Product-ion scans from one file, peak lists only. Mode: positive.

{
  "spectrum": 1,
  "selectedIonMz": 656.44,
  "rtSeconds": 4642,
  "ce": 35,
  "mz_array": [267.06, 295.13, 465.24, 574.22, 578.52, 582.36, 583.76, 584.62, 587.67, 589.57, 596.06, 612.61, 613.50, 637.79, 638.52, 639.35, 640.66, 642.02, 643.73, 644.99, 645.78, 646.84],
  "intensity_array": [25.6, 29.8, 29.2, 77.8, 24.8, 22.8, 82.0, 44.0, 24.8, 38.0, 60.3, 50.8, 25.6, 41.2, 91.5, 26.4, 72.7, 53.0, 100.0, 31.3, 65.0, 42.2]
}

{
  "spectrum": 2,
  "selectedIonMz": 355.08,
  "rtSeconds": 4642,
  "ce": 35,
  "mz_array": [264.88, 267.03, 282.86, 284.95, 292.80, 296.02, 310.96, 311.85, 313.82, 314.84, 326.91, 327.87, 328.84, 331.91, 337.00, 343.41, 344.71, 345.91, 349.67, 351.90, 352.84, 354.92],
  "intensity_array": [13.5, 32.5, 24.7, 69.2, 15.2, 15.2, 66.5, 14.4, 22.9, 12.2, 23.0, 15.9, 21.1, 38.4, 49.1, 28.4, 42.3, 31.2, 17.8, 27.8, 12.4, 100.0]
}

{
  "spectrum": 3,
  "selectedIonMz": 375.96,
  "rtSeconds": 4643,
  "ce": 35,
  "mz_array": [246.88, 249.98, 264.63, 287.24, 302.38, 318.12, 320.13, 330.79, 331.94, 332.95, 334.74, 335.68, 348.21, 349.01, 349.92, 351.80, 357.27, 358.32, 359.29, 366.56, 367.25, 372.98],
  "intensity_array": [26.1, 24.5, 21.9, 14.9, 20.6, 33.0, 21.4, 25.9, 100.0, 37.2, 16.8, 14.6, 17.2, 17.7, 38.3, 15.3, 39.8, 66.2, 24.9, 46.0, 20.1, 17.0]
}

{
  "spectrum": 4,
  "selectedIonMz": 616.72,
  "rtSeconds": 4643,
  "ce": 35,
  "mz_array": [366.74, 423.25, 458.22, 472.54, 529.53, 531.68, 533.89, 548.13, 549.18, 554.24, 555.01, 573.94, 575.40, 576.69, 579.74, 596.10, 598.44, 599.39, 600.59, 604.81, 607.03, 608.10],
  "intensity_array": [25.4, 32.6, 21.7, 22.5, 26.5, 28.5, 24.2, 31.1, 22.2, 45.2, 62.8, 30.3, 28.3, 27.7, 22.6, 59.2, 100.0, 79.5, 48.9, 35.8, 25.3, 89.1]
}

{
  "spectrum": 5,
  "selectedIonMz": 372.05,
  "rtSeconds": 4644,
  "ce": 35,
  "mz_array": [297.87, 300.00, 314.22, 316.26, 327.38, 328.24, 329.18, 329.88, 345.89, 346.95, 348.84, 352.53, 353.42, 354.37, 357.80, 362.72, 365.41, 366.53, 368.04, 368.75, 369.55, 371.87],
  "intensity_array": [14.3, 16.6, 13.3, 13.9, 18.8, 33.1, 15.6, 13.5, 34.1, 14.6, 27.1, 16.6, 25.4, 34.5, 14.0, 100.0, 35.0, 13.4, 18.7, 16.9, 13.4, 72.5]
}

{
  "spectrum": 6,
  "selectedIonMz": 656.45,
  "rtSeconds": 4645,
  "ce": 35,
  "mz_array": [295.06, 379.89, 565.88, 574.10, 574.73, 577.78, 580.76, 583.98, 584.97, 595.51, 596.28, 611.42, 612.46, 636.20, 637.88, 638.76, 641.37, 643.24, 644.17, 644.91, 645.80, 646.96],
  "intensity_array": [30.8, 17.3, 21.1, 44.8, 20.2, 20.1, 20.8, 48.3, 18.5, 38.1, 26.3, 25.1, 32.4, 29.2, 25.5, 36.6, 37.1, 36.2, 100.0, 28.1, 26.5, 34.9]
}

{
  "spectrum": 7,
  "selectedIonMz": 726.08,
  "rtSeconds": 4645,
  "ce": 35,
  "mz_array": [334.13, 468.33, 607.65, 633.60, 644.46, 651.00, 652.44, 661.61, 663.51, 664.32, 682.07, 705.72, 706.76, 707.81, 708.52, 709.55, 710.66, 711.57, 713.22, 714.56, 716.49, 717.10],
  "intensity_array": [24.5, 34.5, 30.6, 25.9, 28.4, 28.9, 37.4, 52.5, 100.0, 44.1, 50.5, 45.3, 23.7, 99.2, 64.6, 54.7, 87.2, 33.3, 64.5, 57.7, 33.3, 26.3]
}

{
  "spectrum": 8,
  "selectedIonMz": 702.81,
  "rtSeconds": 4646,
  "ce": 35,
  "mz_array": [444.22, 484.32, 502.34, 546.91, 584.44, 611.43, 616.52, 628.18, 632.18, 638.60, 642.39, 659.03, 659.94, 661.14, 684.45, 685.43, 686.23, 687.65, 689.54, 690.40, 691.25, 693.44],
  "intensity_array": [8.4, 18.2, 100.0, 8.8, 15.6, 10.8, 8.7, 8.8, 9.4, 10.2, 8.8, 13.4, 7.7, 8.4, 36.2, 20.6, 11.1, 24.9, 9.2, 29.4, 30.5, 12.0]
}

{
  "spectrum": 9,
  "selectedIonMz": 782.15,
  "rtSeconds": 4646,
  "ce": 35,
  "mz_array": [653.64, 662.74, 695.93, 702.53, 711.55, 713.15, 721.35, 722.55, 723.36, 737.28, 738.35, 761.92, 763.69, 764.43, 765.48, 766.31, 767.45, 768.47, 769.80, 770.62, 771.73, 772.90],
  "intensity_array": [19.3, 13.3, 16.8, 8.6, 11.8, 14.0, 10.1, 14.5, 9.0, 23.0, 33.5, 18.6, 35.0, 19.6, 15.1, 45.0, 29.8, 13.1, 100.0, 33.0, 9.6, 14.1]
}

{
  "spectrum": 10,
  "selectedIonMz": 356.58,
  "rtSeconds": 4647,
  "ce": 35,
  "mz_array": [267.75, 281.98, 283.86, 284.88, 285.96, 286.88, 311.79, 312.93, 314.01, 314.93, 328.08, 329.51, 332.70, 333.76, 337.91, 339.07, 340.41, 345.21, 347.01, 347.83, 353.65, 356.96],
  "intensity_array": [30.2, 24.2, 23.6, 48.8, 57.2, 20.3, 55.6, 49.1, 23.0, 36.5, 24.0, 49.2, 39.9, 29.2, 53.6, 42.3, 23.6, 21.8, 33.2, 47.7, 50.7, 100.0]
}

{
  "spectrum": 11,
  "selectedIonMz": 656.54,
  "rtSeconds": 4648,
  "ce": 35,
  "mz_array": [267.33, 295.08, 394.24, 465.27, 500.53, 573.97, 579.87, 584.07, 585.09, 590.03, 591.99, 596.04, 611.97, 637.45, 638.39, 639.69, 640.86, 641.69, 644.15, 645.03, 646.00, 647.14],
  "intensity_array": [21.6, 58.9, 22.9, 20.8, 15.8, 80.3, 17.4, 30.3, 16.6, 47.5, 14.8, 18.7, 14.0, 23.6, 37.2, 35.5, 31.6, 54.5, 100.0, 32.3, 63.5, 79.3]
}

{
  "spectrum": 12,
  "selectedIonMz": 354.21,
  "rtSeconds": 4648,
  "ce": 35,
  "mz_array": [282.88, 293.89, 309.14, 309.95, 310.95, 312.06, 313.09, 317.77, 325.79, 326.83, 327.72, 328.70, 329.87, 330.84, 331.85, 336.25, 344.86, 348.66, 349.96, 351.00, 351.91, 353.83],
  "intensity_array": [23.9, 23.2, 39.7, 47.5, 71.8, 31.1, 24.9, 22.2, 22.9, 71.0, 31.5, 49.7, 34.6, 44.8, 24.3, 50.9, 90.3, 24.3, 30.5, 25.3, 29.0, 100.0]
}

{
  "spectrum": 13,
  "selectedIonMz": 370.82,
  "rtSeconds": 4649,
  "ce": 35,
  "mz_array": [300.17, 309.52, 310.34, 314.19, 326.02, 327.12, 342.87, 350.69, 351.54, 352.40, 353.19, 356.24, 358.98, 360.87, 361.68, 362.56, 364.02, 365.01, 366.00, 367.19, 368.14, 370.90],
  "intensity_array": [15.6, 21.4, 23.7, 21.5, 24.7, 28.4, 18.0, 17.0, 15.8, 70.7, 25.3, 25.3, 18.5, 17.3, 21.5, 29.9, 18.3, 21.5, 20.5, 21.4, 25.0, 100.0]
}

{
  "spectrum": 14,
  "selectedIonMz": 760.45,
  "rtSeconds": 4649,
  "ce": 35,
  "mz_array": [559.51, 560.42, 592.22, 670.01, 677.94, 689.42, 693.65, 697.18, 699.39, 700.37, 715.88, 717.18, 739.88, 740.86, 741.88, 742.77, 744.68, 745.76, 747.32, 748.10, 749.01, 751.04],
  "intensity_array": [9.4, 17.4, 8.4, 11.8, 11.7, 12.8, 11.2, 9.8, 13.1, 11.4, 100.0, 15.5, 20.4, 70.9, 13.4, 14.5, 29.3, 16.1, 73.5, 36.5, 9.2, 11.4]
}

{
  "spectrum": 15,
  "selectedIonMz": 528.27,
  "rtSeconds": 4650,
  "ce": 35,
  "mz_array": [171.01, 323.27, 341.31, 343.17, 410.01, 453.53, 455.40, 456.30, 482.85, 486.13, 501.24, 502.54, 509.62, 510.52, 511.26, 512.65, 514.11, 515.12, 516.22, 518.69, 521.64, 527.89],
  "intensity_array": [1.7, 3.9, 100.0, 1.7, 2.0, 2.6, 2.5, 1.7, 1.8, 2.4, 2.4, 1.7, 2.8, 5.3, 3.2, 5.4, 2.9, 2.5, 6.1, 5.0, 1.7, 3.7]
}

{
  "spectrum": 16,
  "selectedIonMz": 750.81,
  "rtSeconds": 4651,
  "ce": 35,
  "mz_array": [353.23, 354.30, 371.02, 388.35, 422.24, 440.35, 457.39, 467.28, 468.38, 475.37, 485.28, 508.28, 565.55, 621.91, 661.35, 665.33, 666.15, 732.20, 733.20, 734.48, 738.27, 741.73],
  "intensity_array": [18.8, 20.4, 20.3, 15.2, 13.6, 19.6, 16.5, 47.6, 41.8, 78.0, 54.8, 20.4, 55.4, 34.6, 60.4, 100.0, 22.9, 24.5, 45.3, 22.8, 37.1, 22.7]
}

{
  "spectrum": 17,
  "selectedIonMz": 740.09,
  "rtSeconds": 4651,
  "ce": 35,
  "mz_array": [565.49, 575.48, 606.50, 647.14, 656.36, 667.42, 671.88, 675.67, 676.85, 678.03, 679.98, 695.31, 697.13, 721.09, 722.45, 724.73, 725.80, 726.68, 727.63, 728.49, 730.50, 732.38],
  "intensity_array": [22.4, 26.6, 27.7, 21.3, 33.0, 17.4, 20.0, 17.9, 32.4, 49.1, 36.6, 88.6, 19.0, 50.9, 100.0, 51.3, 20.3, 28.1, 40.0, 27.5, 25.1, 17.7]
}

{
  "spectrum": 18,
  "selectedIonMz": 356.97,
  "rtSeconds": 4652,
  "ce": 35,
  "mz_array": [230.02, 248.09, 283.49, 284.83, 285.78, 286.84, 290.94, 294.83, 297.00, 299.55, 312.54, 313.36, 314.28, 329.09, 330.87, 333.57, 337.82, 339.11, 346.86, 347.91, 354.10, 356.74],
  "intensity_array": [11.0, 9.5, 12.6, 20.0, 22.6, 26.3, 10.3, 9.9, 14.0, 8.6, 28.9, 16.8, 19.8, 19.1, 15.5, 21.2, 21.1, 41.6, 12.0, 14.8, 18.2, 100.0]
}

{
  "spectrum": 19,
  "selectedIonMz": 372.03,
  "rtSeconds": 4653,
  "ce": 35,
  "mz_array": [301.29, 307.60, 311.75, 315.96, 318.03, 328.02, 328.86, 329.89, 330.88, 345.73, 347.68, 348.77, 353.56, 354.34, 357.84, 359.31, 360.30, 362.80, 363.83, 364.79, 365.90, 371.92],
  "intensity_array": [30.7, 36.9, 29.2, 30.9, 27.0, 40.3, 34.7, 30.8, 36.8, 28.2, 24.6, 33.0, 61.5, 26.1, 27.6, 30.4, 41.9, 83.1, 25.4, 30.8, 25.8, 100.0]
}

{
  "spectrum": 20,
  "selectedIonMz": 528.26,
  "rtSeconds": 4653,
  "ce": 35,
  "mz_array": [323.38, 341.40, 447.68, 454.01, 485.64, 510.29, 511.59, 512.98, 514.95, 516.13, 517.59, 519.07, 528.14],
  "intensity_array": [4.6, 100.0, 1.1, 1.1, 1.1, 3.2, 2.0, 1.7, 1.4, 2.5, 1.9, 2.0, 2.2]
}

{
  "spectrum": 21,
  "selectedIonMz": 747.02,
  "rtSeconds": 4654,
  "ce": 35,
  "mz_array": [426.79, 508.47, 548.46, 553.52, 555.46, 562.37, 594.19, 597.98, 602.90, 608.43, 611.86, 612.59, 628.17, 635.11, 637.00, 675.53, 679.60, 684.41, 685.23, 728.91, 732.86, 734.30],
  "intensity_array": [26.3, 65.4, 8.2, 27.8, 24.8, 21.9, 9.1, 12.5, 24.9, 51.4, 100.0, 13.6, 9.1, 9.3, 63.1, 10.5, 23.7, 93.2, 37.0, 8.8, 12.5, 17.5]
}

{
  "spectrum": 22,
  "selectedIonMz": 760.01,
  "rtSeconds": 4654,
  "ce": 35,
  "mz_array": [616.25, 617.12, 629.32, 650.42, 674.68, 678.52, 691.30, 696.22, 698.28, 699.13, 715.60, 739.45, 740.36, 740.98, 742.04, 743.06, 744.27, 745.14, 746.17, 747.45, 748.28, 750.53],
  "intensity_array": [17.2, 7.4, 5.1, 7.3, 5.4, 8.3, 6.2, 14.0, 5.6, 5.2, 20.2, 13.1, 8.3, 30.5, 16.1, 7.9, 27.1, 15.2, 6.6, 100.0, 9.4, 16.1]
}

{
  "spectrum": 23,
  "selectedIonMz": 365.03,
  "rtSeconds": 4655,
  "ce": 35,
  "mz_array": [237.83, 291.04, 293.85, 294.92, 305.23, 309.46, 319.68, 320.91, 321.76, 323.13, 329.03, 336.89, 338.67, 341.89, 345.60, 346.38, 347.29, 355.58, 356.49, 359.80, 361.58, 365.25],
  "intensity_array": [16.4, 20.8, 25.4, 20.7, 21.7, 27.2, 30.6, 100.0, 61.5, 53.8, 18.2, 25.0, 33.4, 18.4, 27.4, 69.2, 90.5, 33.4, 17.1, 17.7, 18.1, 57.4]
}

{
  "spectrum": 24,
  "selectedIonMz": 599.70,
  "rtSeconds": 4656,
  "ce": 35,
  "mz_array": [469.84, 477.39, 492.97, 509.27, 527.67, 536.58, 553.64, 555.61, 556.67, 557.33, 558.60, 579.50, 581.25, 582.33, 583.41, 584.81, 585.95, 586.98, 588.40, 590.33, 591.62, 599.69],
  "intensity_array": [27.3, 21.5, 22.2, 30.5, 30.3, 29.1, 27.1, 63.3, 23.6, 24.5, 38.4, 19.3, 53.1, 100.0, 52.1, 28.8, 31.5, 47.3, 57.2, 38.2, 21.6, 22.6]
}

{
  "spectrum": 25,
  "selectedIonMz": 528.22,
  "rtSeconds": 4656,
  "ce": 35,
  "mz_array": [323.29, 341.29, 443.03, 446.30, 451.07, 453.62, 457.48, 467.35, 485.98, 499.82, 502.80, 510.11, 511.23, 512.19, 513.26, 514.22, 515.53, 516.39, 517.11, 518.63, 519.27, 528.41],
  "intensity_array": [7.2, 100.0, 2.2, 2.9, 2.2, 2.6, 2.0, 1.9, 2.6, 2.0, 2.3, 5.1, 2.6, 2.7, 3.9, 1.9, 3.1, 4.2, 4.4, 4.4, 2.9, 1.9]
}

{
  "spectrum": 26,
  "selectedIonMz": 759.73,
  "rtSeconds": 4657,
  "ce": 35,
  "mz_array": [588.46, 613.53, 616.23, 616.92, 673.29, 674.00, 693.42, 694.72, 695.93, 697.00, 714.73, 715.87, 739.41, 740.49, 741.50, 742.76, 743.89, 744.98, 745.87, 747.45, 748.38, 749.93],
  "intensity_array": [11.1, 12.2, 63.1, 38.5, 9.6, 14.7, 9.3, 10.3, 13.5, 12.3, 13.0, 17.4, 31.3, 22.6, 33.2, 10.1, 30.2, 30.7, 9.4, 100.0, 17.2, 35.6]
}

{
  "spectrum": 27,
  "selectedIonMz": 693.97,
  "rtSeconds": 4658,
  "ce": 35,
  "mz_array": [397.81, 497.82, 505.76, 544.57, 563.25, 571.35, 619.36, 621.68, 625.73, 626.36, 630.13, 649.43, 674.44, 675.46, 676.46, 677.72, 678.58, 679.58, 681.41, 682.54, 683.24, 684.17],
  "intensity_array": [16.8, 16.1, 18.0, 20.2, 16.8, 15.3, 28.3, 16.7, 14.3, 16.1, 16.6, 19.8, 33.9, 56.8, 38.6, 72.5, 90.4, 23.1, 29.5, 71.6, 100.0, 32.1]
}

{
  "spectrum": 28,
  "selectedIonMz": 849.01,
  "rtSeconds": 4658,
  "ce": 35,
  "mz_array": [478.96, 567.08, 603.36, 614.12, 618.84, 644.53, 655.54, 656.41, 739.15, 766.28, 774.60, 775.60, 777.63, 779.74, 793.40, 804.56, 830.35, 831.23, 833.03, 834.53, 836.30, 837.90],
  "intensity_array": [41.8, 38.5, 53.8, 31.4, 36.5, 39.9, 41.4, 52.8, 86.6, 100.0, 45.8, 54.3, 49.1, 78.5, 31.3, 58.3, 52.6, 91.6, 81.4, 98.2, 88.0, 42.5]
}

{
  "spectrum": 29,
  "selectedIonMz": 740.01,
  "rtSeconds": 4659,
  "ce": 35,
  "mz_array": [611.75, 656.84, 664.03, 665.44, 666.89, 668.25, 674.81, 676.10, 682.35, 694.98, 696.03, 696.91, 719.62, 721.39, 722.49, 723.55, 724.33, 725.31, 727.60, 728.26, 730.43, 731.58],
  "intensity_array": [14.6, 21.4, 16.5, 35.8, 20.7, 16.4, 26.8, 18.7, 14.1, 43.0, 22.4, 19.5, 18.1, 100.0, 47.9, 31.2, 47.5, 39.2, 72.3, 27.1, 31.6, 24.5]
}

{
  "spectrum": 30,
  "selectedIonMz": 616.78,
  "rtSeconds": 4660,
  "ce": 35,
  "mz_array": [363.31, 489.10, 526.56, 528.18, 534.56, 537.48, 539.91, 544.23, 547.19, 553.47, 558.62, 572.23, 573.29, 598.23, 599.03, 601.52, 602.63, 604.13, 605.02, 605.63, 608.19, 616.57],
  "intensity_array": [21.7, 19.9, 16.1, 24.7, 22.8, 16.2, 26.0, 21.8, 13.9, 16.5, 29.4, 28.8, 14.6, 100.0, 76.9, 48.9, 32.1, 34.7, 80.0, 15.6, 20.1, 15.4]
}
